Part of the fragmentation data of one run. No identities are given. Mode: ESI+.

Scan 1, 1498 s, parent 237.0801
Mass       norm. int.
=====================
116.9667   79
134.9770   10
152.9873   3
195.0336   100
237.0810   7

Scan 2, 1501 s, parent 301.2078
Mass       norm. int.
=====================
134.9573   19
159.0238   19
199.0888   33
204.9718   35
240.2148   20
241.2155   49
255.2700   49
256.1770   34
257.0816   32
259.0930   17
269.8259   27
271.0838   100
273.0945   38
282.2488   72

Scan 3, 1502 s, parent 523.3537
Mass       norm. int.
=====================
184.0540   7
211.1139   5
266.9176   9
385.2873   10
405.4151   4
462.2137   5
463.2114   100
464.1958   22
465.3121   10
467.2509   11
479.5473   5
488.2785   7
505.2585   82
506.3583   13

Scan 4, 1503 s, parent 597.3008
Mass       norm. int.
=====================
334.9366   8
340.0957   6
341.2746   14
378.1588   10
382.3924   6
387.2641   7
451.3912   7
455.1535   71
479.3274   8
513.4655   8
537.3823   6
539.1379   10
579.3824   100
580.5486   44

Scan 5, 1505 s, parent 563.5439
Mass       norm. int.
=====================
97.1003    27
105.0328   16
109.0995   21
117.0678   22
133.0832   16
184.0708   85
282.2758   23
301.2074   23
311.2879   36
425.3546   59
451.0767   47
461.2032   35
507.1408   100
508.1443   36

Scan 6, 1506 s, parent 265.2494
Mass       norm. int.
=====================
95.0845    17
97.0637    7
97.1001    18
109.0999   14
111.0792   9
111.1155   11
121.0996   12
123.1153   8
135.1151   14
149.1305   10
222.9736   32
223.9751   23
247.2387   22
265.2489   100

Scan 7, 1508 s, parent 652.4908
Mass       norm. int.
=====================
309.2482   32
514.4240   3
596.4313   4
634.8445   12
635.5163   100
636.5181   2

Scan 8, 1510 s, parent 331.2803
Mass       norm. int.
=====================
98.9830    63
108.0431   40
132.9432   7
142.9411   8
160.0458   7
175.0139   17
203.1040   19
203.2603   7
209.7840   9
238.0506   8
280.0930   8
313.2466   9
313.3247   100

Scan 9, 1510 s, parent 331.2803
Mass       norm. int.
=====================
193.1555   2
203.1400   5
213.1816   4
252.9690   12
255.1929   5
271.3205   3
272.1185   3
285.2944   4
295.3082   5
303.1624   3
313.2573   100
314.1941   3

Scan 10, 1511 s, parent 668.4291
Mass       norm. int.
=====================
301.2082   21
311.3195   36
390.2096   35
412.1305   49
441.3456   58
522.6981   55
583.2751   21
608.3588   33
610.4340   25
613.3992   40
623.3363   29
650.4958   100
651.2689   75
659.7501   29

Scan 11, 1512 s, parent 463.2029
Mass       norm. int.
=====================
207.9720   3
208.9808   4
222.9733   4
223.9750   23
224.9756   100
235.2021   3
459.1710   7
460.1851   5
461.1866   23
463.2021   45

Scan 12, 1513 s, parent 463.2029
Mass       norm. int.
=====================
217.1508   5
225.1096   3
235.1215   7
402.3216   7
403.2919   13
419.2897   7
421.3670   5
443.3482   6
444.4421   6
445.3345   28
446.4393   6
459.1917   17
460.3758   14
461.1840   100

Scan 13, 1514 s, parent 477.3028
Mass       norm. int.
=====================
301.3069   16
306.3631   13
405.3768   20
415.3084   13
417.2040   12
419.2617   27
421.2267   29
434.3491   16
435.3182   56
458.7760   25
459.4489   89
460.4669   100
462.1457   13
468.8524   13

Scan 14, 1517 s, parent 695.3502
Mass       norm. int.
=====================
142.1625   14
184.0703   59
185.0742   17
210.9015   11
262.9537   12
323.1184   12
394.2238   11
403.0695   11
409.0882   11
444.2186   11
452.1493   11
506.3455   19
548.6067   11
557.4310   100

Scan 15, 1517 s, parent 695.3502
Mass       norm. int.
=====================
184.0837   12
506.4344   56
507.3349   20
508.0596   13
557.4813   100
597.6489   22
635.4882   16
637.5662   14
639.4872   14
675.1136   13
676.7423   22
677.4973   45
678.4973   18
686.5197   24

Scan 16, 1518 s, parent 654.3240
Mass       norm. int.
=====================
309.3636   5
310.3271   6
344.3252   5
398.4377   9
447.3716   5
591.5871   4
596.4536   39
598.3351   5
610.3051   4
618.0593   5
619.2618   4
636.2809   35
637.3401   100
645.4558   9

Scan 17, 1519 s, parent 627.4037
Mass       norm. int.
=====================
219.1485   21
295.3314   9
297.3231   14
333.3059   9
341.3192   100
367.3866   8
378.2784   10
439.4139   8
473.4024   8
503.4089   14
539.6027   9
565.4686   17
609.3744   74
610.9514   40

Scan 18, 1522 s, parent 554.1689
Mass       norm. int.
=====================
106.0485   28
117.0682   7
117.0894   10
133.0842   100
177.1097   22
184.0711   7
283.2594   7
295.1908   7
296.1932   16
297.1975   7
314.2045   9
315.2068   7
327.1964   9
369.3315   27

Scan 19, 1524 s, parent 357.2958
Mass       norm. int.
=====================
95.0843    43
97.1000    25
109.0997   34
115.0375   25
121.0995   71
135.1149   71
149.1303   42
247.2384   100
265.2490   89
267.9642   33
287.0029   63
316.8537   95
339.2848   69
357.2981   27

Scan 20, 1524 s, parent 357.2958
Mass       norm. int.
=====================
115.0223   3
227.1264   4
245.1659   11
247.1718   23
265.1937   100
269.0117   4
283.2158   61
296.2699   3
297.1896   2
321.1901   2
339.2206   96
340.1145   3

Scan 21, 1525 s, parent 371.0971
Mass       norm. int.
=====================
106.0850   7
116.9665   21
118.9822   2
159.0120   3
192.8952   3
195.0333   100
266.9961   5
268.9461   8
285.0058   38
309.2748   7
310.9925   5
313.1633   4
329.0022   4
355.0652   22

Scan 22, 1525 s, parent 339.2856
Mass       norm. int.
=====================
93.0687    3
95.0844    16
97.1000    12
107.0842   4
109.0998   12
111.1154   5
121.0996   12
123.1153   6
135.1150   13
149.1304   8
163.1458   4
247.2387   9
265.2490   16
339.2851   100

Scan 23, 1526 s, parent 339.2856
Mass       norm. int.
=====================
121.1162   5
123.1153   4
135.0843   7
137.0779   3
149.0862   5
163.1320   4
177.1638   5
185.1516   3
247.1857   39
265.2026   100
279.1077   4
283.1693   21
303.2877   3
321.1919   19

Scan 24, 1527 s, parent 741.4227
Mass       norm. int.
=====================
146.9801   12
164.9185   11
170.0537   21
184.0705   17
213.1228   6
219.1710   100
220.1745   50
303.1619   32
304.1655   14
522.3254   18
523.3401   7
549.2687   16
550.2735   24
603.4621   7

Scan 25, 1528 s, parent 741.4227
Mass       norm. int.
=====================
219.1310   27
521.4122   29
522.3816   84
601.6110   21
656.2798   25
659.3270   31
681.5265   100
682.5452   79
683.5110   43
697.9429   19
700.4152   21
722.6322   24
723.6299   71
724.5902   48

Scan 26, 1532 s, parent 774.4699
Mass       norm. int.
=====================
184.0717   100
362.3489   10
367.3835   13
613.5015   11
633.5741   12
689.5282   14
714.6189   16
715.7666   20
716.5166   19
730.5729   17
738.3402   10
756.6639   70
757.7596   21
772.3976   11

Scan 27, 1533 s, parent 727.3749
Mass       norm. int.
=====================
471.0737   22
492.3031   10
580.5250   10
628.5895   34
639.8329   14
664.7917   18
666.6969   28
667.5558   58
668.6282   42
669.4712   100
691.2705   11
708.4023   18
709.4808   75
710.4381   29

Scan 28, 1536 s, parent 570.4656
Mass       norm. int.
=====================
215.0782   46
311.2845   100
312.2804   11
325.2080   2
371.3092   6
395.3143   15
396.2479   2
465.3567   6
483.3208   5
512.4793   3
552.4579   3
553.3654   22
562.0158   11

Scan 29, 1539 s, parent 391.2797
Mass       norm. int.
=====================
113.1032   29
148.9879   79
166.9885   17
251.0419   13
261.1419   21
279.1195   100
373.4369   8
374.3108   2

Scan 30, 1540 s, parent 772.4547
Mass       norm. int.
=====================
184.0555   77
499.1540   15
554.3254   29
565.5731   26
566.4911   18
617.4200   16
668.3901   17
684.6364   21
713.4686   33
714.3019   14
741.5233   29
744.4420   36
754.4192   100
755.5807   49

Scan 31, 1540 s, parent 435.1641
Mass       norm. int.
=====================
98.9830    33
130.0845   4
165.0287   13
183.0391   64
208.9503   4
210.9470   12
212.9441   4
228.9992   100
322.9117   3
361.0915   2
379.1019   19
435.1632   21

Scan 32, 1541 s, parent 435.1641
Mass       norm. int.
=====================
182.9937   9
210.8783   4
228.9767   98
320.8734   12
322.8886   33
324.9113   13
379.0885   100
417.3552   4

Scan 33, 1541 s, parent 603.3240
Mass       norm. int.
=====================
95.0844    8
97.0998    5
109.0997   8
123.1151   3
135.1140   3
183.0391   29
207.9961   4
228.9992   68
265.2482   3
379.1020   27
435.1638   100
515.3074   3
516.3068   10
603.3313   5

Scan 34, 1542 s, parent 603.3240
Mass       norm. int.
=====================
435.1348   89
498.3346   2
516.3773   4
543.2769   3
545.2001   100
546.0977   3
585.3272   6

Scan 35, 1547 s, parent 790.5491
Mass       norm. int.
=====================
221.1718   4
591.4756   7
605.5776   100
692.5907   6
705.4497   6
731.1044   4
731.7479   4
732.5452   3
734.5979   3
753.5173   3
764.2181   4
772.6871   23
773.6635   28
781.8838   3

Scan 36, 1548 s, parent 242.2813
Mass       norm. int.
=====================
103.0253   7
123.1038   5
136.1137   7
155.0923   8
172.0579   14
182.1245   12
200.0025   14
201.0117   7
207.1089   14
211.1600   6
214.1353   8
224.2141   100
225.1656   42
226.1384   5

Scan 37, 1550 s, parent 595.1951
Mass       norm. int.
=====================
104.1059   6
108.0430   7
122.0696   31
123.0725   6
164.9182   2
184.0706   100
185.0743   8
240.7558   2
316.8979   4
327.2232   5
400.9897   5
401.8414   2
516.3395   7
578.1331   3

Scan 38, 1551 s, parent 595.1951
Mass       norm. int.
=====================
184.1358   100
503.0756   23
510.0229   21
513.7198   16
514.4533   32
535.3837   38
537.3327   54
539.3289   25
549.4282   23
550.5580   20
576.4422   67
577.4216   99
578.2589   50
586.7346   22

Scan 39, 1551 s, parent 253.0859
Mass       norm. int.
=====================
95.0846    18
108.9252   85
109.0998   14
116.9664   57
123.1145   8
126.9353   15
132.9612   24
150.9541   20
168.9817   100
192.9997   13
195.0334   35
229.9204   82
235.2007   10
239.9156   20

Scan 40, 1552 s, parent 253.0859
Mass       norm. int.
=====================
141.0682   5
151.0078   8
153.0744   5
169.0077   5
174.9856   7
176.9513   6
179.0452   4
193.0270   31
194.9947   100
207.1610   19
210.9621   57
217.1413   24
234.2752   4
235.1784   85

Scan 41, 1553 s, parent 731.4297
Mass       norm. int.
=====================
602.4810   2
633.5927   5
646.3298   3
655.2008   3
657.7971   2
658.4812   19
671.0653   4
673.5255   3
675.4141   7
696.2971   8
701.4077   2
708.9730   2
713.5386   14
714.5247   100

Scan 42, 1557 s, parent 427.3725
Mass       norm. int.
=====================
95.0848    4
101.0584   48
111.0426   100
129.0529   65
147.0630   7
269.2059   6
277.0731   3
315.1089   7
324.3206   7
371.1147   19
371.1725   20
372.1201   3
409.2756   3
416.1928   2

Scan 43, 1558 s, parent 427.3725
Mass       norm. int.
=====================
111.1117   3
129.0583   15
269.1281   100
287.1659   26
311.3679   2
367.1310   3
371.2379   9
409.3013   6
410.2086   4

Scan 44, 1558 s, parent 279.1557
Mass       norm. int.
=====================
95.0848    14
109.0996   20
121.0999   12
123.1153   19
149.0214   100
163.1458   10
177.1608   10
179.0317   10
201.0447   10
219.2060   9
243.2072   13
261.0903   13
261.2165   26
261.2557   10

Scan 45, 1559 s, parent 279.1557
Mass       norm. int.
=====================
134.9755   5
149.0166   29
153.1593   10
161.1112   10
167.0872   7
191.0835   8
205.1185   100
219.2517   6
223.1433   11
235.1393   7
236.0340   7
243.3082   17
261.2110   82
279.1580   7

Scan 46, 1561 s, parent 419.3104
Mass       norm. int.
=====================
85.1178    10
127.1139   45
149.0541   11
209.0646   6
221.1658   9
275.0805   100
279.1965   7
293.2408   60
297.2793   9
359.1842   9
375.9820   6
377.2662   8
401.2710   40
402.3333   18

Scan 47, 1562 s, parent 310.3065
Mass       norm. int.
=====================
164.1894   9
179.1175   11
207.2318   8
232.1809   32
233.0839   8
239.2270   13
250.1233   14
251.0448   17
252.1748   9
265.9433   25
280.3374   14
292.2820   100
293.1735   17
295.0725   9

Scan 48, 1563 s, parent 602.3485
Mass       norm. int.
=====================
166.0202   25
207.9954   1
211.0935   1
219.1714   16
241.1532   3
384.1845   22
515.3038   2
602.3478   100

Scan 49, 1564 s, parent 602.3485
Mass       norm. int.
=====================
165.9535   22
219.1498   5
241.1756   5
384.1891   100
392.3656   3
497.2952   7
515.3093   4
584.4323   6

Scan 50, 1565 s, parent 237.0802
Mass       norm. int.
=====================
116.9666   80
134.9768   11
152.9872   3
195.0334   100
237.0805   7

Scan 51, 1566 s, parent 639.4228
Mass       norm. int.
=====================
184.0712   3
353.1821   2
354.1850   6
355.1888   5
394.0849   4
395.0849   3
526.1733   8
527.1765   18
582.2347   22
583.2372   100

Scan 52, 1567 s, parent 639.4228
Mass       norm. int.
=====================
380.3728   3
527.2921   2
582.1975   22
583.2645   100
621.2676   5

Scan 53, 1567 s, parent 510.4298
Mass       norm. int.
=====================
97.0999    2
104.1057   100
105.1089   10
124.9981   6
133.0842   38
177.1096   8
181.0236   5
183.0271   3
184.0705   23
185.0741   4
240.0964   6
241.0997   5
242.1013   3
283.1714   6

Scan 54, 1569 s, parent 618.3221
Mass       norm. int.
=====================
400.2224   100
450.1450   26
455.4040   17
479.3086   16
533.2465   35
554.5638   42
558.3569   36
559.3719   56
560.2103   29
562.1866   43
573.2603   17
582.6105   22
600.3345   69
601.3112   31

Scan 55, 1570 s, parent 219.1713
Mass       norm. int.
=====================
89.1169    8
145.1453   100
149.1603   9
159.0784   23
162.1325   12
173.0900   15
176.0848   11
188.2098   25
191.1498   58
193.0130   6
201.0185   80
202.0447   36
203.1414   33
204.1826   32

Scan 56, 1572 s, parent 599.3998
Mass       norm. int.
=====================
163.1097   2
219.1712   92
220.1746   100
221.1777   39

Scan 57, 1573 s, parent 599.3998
Mass       norm. int.
=====================
204.1987   3
219.0757   82
220.0830   100
221.0958   42
470.3249   2
525.3660   4
526.3397   8
580.6205   3
581.5872   11
582.4127   36
590.9496   6

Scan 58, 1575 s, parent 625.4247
Mass       norm. int.
=====================
219.2370   11
338.2592   13
357.1686   16
406.2167   16
407.1708   60
437.2766   15
538.4233   14
540.1917   17
562.4753   10
564.8155   23
580.2953   10
581.2360   14
607.4725   100
608.3191   25

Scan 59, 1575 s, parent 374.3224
Mass       norm. int.
=====================
91.0532    29
102.0957   10
163.8429   11
171.0662   10
177.9200   12
180.8274   10
255.2284   27
257.9923   11
268.9991   10
282.3122   37
283.2608   42
285.2640   11
355.3624   10
356.3123   100

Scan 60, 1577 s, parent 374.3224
Mass       norm. int.
=====================
169.0061   20
188.2047   75
284.3305   26
285.1925   54
290.8850   21
301.3109   33
302.1841   52
315.2268   13
319.0385   100
328.2783   18
329.2860   25
342.2739   19
357.2650   4

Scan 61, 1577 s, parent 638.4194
Mass       norm. int.
=====================
194.1020   3
219.1575   3
333.9147   3
337.0229   5
393.0830   9
394.0855   7
426.9820   3
470.1123   4
525.1709   11
526.1746   31
581.2345   17
582.2358   100
602.3704   3
605.5065   3

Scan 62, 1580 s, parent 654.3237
Mass       norm. int.
=====================
251.7488   2
284.3022   2
390.2120   2
397.3533   2
469.4464   2
508.3065   4
581.4558   4
591.5332   3
596.3921   5
598.4998   2
609.6729   2
618.5203   3
636.5120   20
637.3279   100

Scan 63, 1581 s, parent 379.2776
Mass       norm. int.
=====================
179.0686   5
265.1367   10
291.2554   13
295.1784   6
304.1058   6
318.8418   5
321.2213   11
323.2815   46
333.1261   8
343.3656   14
361.2781   100
362.2290   38
363.9267   6
370.3853   7

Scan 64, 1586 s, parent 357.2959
Mass       norm. int.
=====================
95.0843    16
109.0996   17
115.0374   63
121.0996   23
135.1150   29
227.9214   21
247.2382   39
265.2482   29
267.9635   30
287.0023   17
301.1177   15
316.8536   100
326.8484   23
339.2849   17

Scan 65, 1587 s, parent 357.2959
Mass       norm. int.
=====================
113.1500   15
115.0578   18
133.0262   15
227.2232   15
245.1377   66
247.2667   18
265.2357   96
269.2219   9
283.3445   100
297.2273   7
299.1522   7
301.1947   11
325.2119   10
339.3732   97

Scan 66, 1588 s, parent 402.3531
Mass       norm. int.
=====================
156.1360   5
174.1464   34
269.2438   100
283.2589   12
384.3428   4
402.3524   88

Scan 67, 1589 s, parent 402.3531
Mass       norm. int.
=====================
174.1715   18
269.1819   100
283.1794   14
366.4191   2
384.3560   11
385.1516   4

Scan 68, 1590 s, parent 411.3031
Mass       norm. int.
=====================
177.1565   8
216.9606   100
226.1921   6
271.1910   9
295.1837   6
299.2062   6
327.1486   7
329.2939   13
351.0153   8
369.1434   99
375.3489   13
381.1537   6
393.2812   63
394.3358   9

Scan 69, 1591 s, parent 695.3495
Mass       norm. int.
=====================
437.2784   27
438.2668   20
506.4850   47
507.4319   35
530.8759   24
533.4163   36
597.4961   41
610.3820   23
619.5186   22
637.4110   51
639.2648   24
660.3358   37
677.5599   100
678.3947   41

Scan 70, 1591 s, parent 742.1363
Mass       norm. int.
=====================
146.9795   12
162.9108   10
171.1348   4
184.0706   100
219.1710   22
220.1744   15
306.0667   8
523.3336   5
524.2308   4
537.5165   5
573.0622   7
602.3497   14
659.2732   4
683.4851   9

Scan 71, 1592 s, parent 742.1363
Mass       norm. int.
=====================
261.1375   4
523.4056   4
524.3700   4
532.4567   4
601.0339   27
602.2197   8
657.4259   5
682.4467   7
683.4945   18
684.5410   3
697.5107   3
723.5391   7
724.9832   100
725.7083   4

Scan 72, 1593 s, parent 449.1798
Mass       norm. int.
=====================
97.0037    8
117.0086   100
147.0187   47
149.0341   13
165.0289   28
179.0444   13
197.0546   13
213.0046   16
215.0800   6
243.0150   82
353.1828   7
361.0917   12
417.1535   16
449.1798   11

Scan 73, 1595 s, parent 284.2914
Mass       norm. int.
=====================
97.1069    6
114.0474   7
202.1107   5
212.1228   13
224.1399   4
225.0088   7
241.9795   7
248.2868   18
264.7607   9
266.2693   100
267.2219   28

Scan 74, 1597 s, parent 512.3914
Mass       norm. int.
=====================
104.1057   100
105.1089   36
106.1091   4
124.9981   9
184.0705   32
185.0741   14
186.0748   9
316.0555   3
418.0862   2
434.1177   7
512.3895   15

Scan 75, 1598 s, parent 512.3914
Mass       norm. int.
=====================
104.1394   31
106.1431   19
184.0829   11
327.2072   14
407.2697   20
427.1572   22
434.2465   100
435.2431   82
452.2802   15
453.3578   13
476.1509   17
481.0770   10
494.3255   86
495.5217   57

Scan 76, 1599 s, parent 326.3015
Mass       norm. int.
=====================
70.0545    3
88.0195    100
125.1038   2
183.1138   7
225.2794   3
239.2778   11
266.0558   14
267.1092   12
294.2793   3
308.2387   23
309.2584   16

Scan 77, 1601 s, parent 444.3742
Mass       norm. int.
=====================
205.1483   16
285.1597   16
311.2857   22
324.1609   15
340.8691   26
349.2303   16
359.2149   13
389.1997   18
400.2102   19
401.1702   43
408.1291   31
409.3358   33
426.3849   59
427.3633   100

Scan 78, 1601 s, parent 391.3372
Mass       norm. int.
=====================
93.0536    13
97.1000    10
99.1159    3
101.0587   6
111.1151   6
115.0740   5
119.0687   10
125.1308   3
131.0686   27
133.0843   10
149.0214   100
149.0789   32
167.0317   9
167.0893   27

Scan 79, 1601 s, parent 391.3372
Mass       norm. int.
=====================
113.0171   12
130.9586   15
133.0668   7
148.9655   63
167.0099   62
225.2152   6
261.1029   7
279.1229   25
281.2940   16
299.2224   95
317.2522   21
343.3800   9
355.3576   11
373.2847   100

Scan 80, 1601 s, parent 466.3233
Mass       norm. int.
=====================
155.0082   4
294.3116   100
312.3217   43
392.2871   12
448.3121   20
466.3218   20

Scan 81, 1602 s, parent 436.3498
Mass       norm. int.
=====================
98.9829    2
124.9982   59
184.0707   53
436.3488   100

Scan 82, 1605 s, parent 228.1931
Mass       norm. int.
=====================
151.1699   3
175.1335   31
193.1335   74
210.1816   16
211.1643   100

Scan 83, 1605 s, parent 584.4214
Mass       norm. int.
=====================
104.1058   100
184.0708   19
229.1402   2
311.2903   3
584.4208   50

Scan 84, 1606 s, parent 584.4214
Mass       norm. int.
=====================
219.0923   45
220.1671   20
229.0911   34
311.2810   66
371.2546   27
524.3501   12
525.4313   51
526.4528   26
527.9360   9
549.4900   9
565.5312   17
566.4617   86
567.3952   100
576.1792   15

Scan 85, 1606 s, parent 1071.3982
Mass       norm. int.
=====================
244.9581   5
287.1019   11
304.9356   15
347.0791   18
433.1131   82
439.8908   3
479.0737   43
493.4315   3
497.0874   5
511.0988   100
529.1143   7
766.0034   3
792.3547   3
1011.3994  3

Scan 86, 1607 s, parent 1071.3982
Mass       norm. int.
=====================
433.1842   19
479.1437   5
511.0996   100
567.1307   79
568.1810   6
881.4998   6
927.3237   13
937.2454   4
959.3490   26
983.5361   15
1013.5300  5
1014.2773  4
1015.4294  87
1052.7953  6

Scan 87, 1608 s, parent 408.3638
Mass       norm. int.
=====================
221.1927   32
249.1717   30
266.1265   15
267.2774   20
293.1438   15
362.3924   34
363.2431   15
365.3952   42
376.2428   15
377.1472   21
381.2600   21
390.3188   100
391.2525   17
399.2865   27

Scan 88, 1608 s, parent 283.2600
Mass       norm. int.
=====================
133.1000   6
166.1035   3
171.1413   5
185.1692   6
195.1423   3
199.2444   5
211.1478   3
213.1687   4
223.0831   6
227.0757   4
247.2242   25
248.2669   16
265.1794   100
266.2860   32

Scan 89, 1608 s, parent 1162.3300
Mass       norm. int.
=====================
178.1469   3
260.9061   2
335.8954   3
393.8652   2
395.8668   8
415.6769   3
438.0068   9
524.0425   20
570.0052   23
600.0286   6
601.0359   7
602.0293   100
855.1809   3
887.8109   3

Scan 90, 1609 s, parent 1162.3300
Mass       norm. int.
=====================
524.0768   3
570.0588   5
600.0809   6
601.1244   7
602.0154   57
656.1050   5
657.9904   100
658.5923   8
1079.1783  21

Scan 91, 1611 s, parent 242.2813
Mass       norm. int.
=====================
85.1148    10
113.1079   7
123.0116   6
141.1049   6
147.0536   28
184.0194   6
189.1905   19
197.0858   8
199.2010   7
200.0706   11
206.1804   9
207.1701   14
224.1186   100
225.2083   97

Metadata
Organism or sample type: Homo sapiens
Mass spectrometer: LTQ Orbitrap Velos
Study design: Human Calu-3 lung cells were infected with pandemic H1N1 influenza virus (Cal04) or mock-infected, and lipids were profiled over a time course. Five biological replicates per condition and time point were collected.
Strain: Calu-3
Method: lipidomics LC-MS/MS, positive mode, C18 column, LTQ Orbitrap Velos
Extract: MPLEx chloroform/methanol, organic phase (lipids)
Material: cultured lung cells, lipid extract
Treatment: mock infection
Time: 24 h
Study: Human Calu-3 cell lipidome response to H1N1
